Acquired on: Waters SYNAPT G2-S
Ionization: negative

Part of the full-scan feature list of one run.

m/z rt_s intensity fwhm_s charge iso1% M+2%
410.785 837 2.5e2 39 - - -
560.792 837 2.3e2 43 - - -
267.899 837 1.9e2 52 - - -
499.785 837 1.6e2 20 - - -
197.894 837 1.6e2 31 - - -
161.926 842 6.4e2 56 - - -
359.872 842 5.4e2 20 - - -
263.104 842 5.0e2 39 - - -
250.841 842 4.8e2 41 - - -
582.773 842 4.8e2 39 - - -
527.818 842 4.3e2 24 - - -
350.860 842 3.8e2 32 - - -
422.820 842 3.5e2 44 - - -
413.833 842 2.5e2 28 - - -
229.913 842 2.4e2 20 - - -
153.921 842 1.9e2 23 - - -
537.807 842 1.8e2 72 - - -
460.828 842 1.7e2 35 - - -
307.890 845 3.8e2 39 - - -
421.807 845 1.8e2 36 - - -
183.913 845 1.4e2 23 - - -
574.760 850 4.1e2 56 - - -
381.842 850 2.4e2 39 - - -
426.815 850 2.3e2 43 - - -
318.881 850 2.0e2 36 - - -
549.806 850 1.8e2 41 - - -
363.892 850 1.6e2 44 - - -
611.809 850 1.5e2 28 - - -
377.861 853 2.1e2 32 - - -
227.885 857 3.6e2 64 - - -
595.803 857 2.7e2 59 - - -
180.925 857 1.3e2 35 - - -
241.883 861 7.2e2 47 - - -
176.961 861 2.0e2 31 - - -
340.865 861 1.7e2 32 - - -
162.893 865 5.1e2 36 - - -
272.883 865 2.9e2 20 - - -
601.823 865 2.4e2 39 - - -
281.855 865 2.2e2 28 - - -
349.849 865 1.5e2 28 - - -
425.858 865 1.5e2 31 - - -
196.915 873 2.4e2 20 - - -
511.847 873 2.3e2 20 - - -
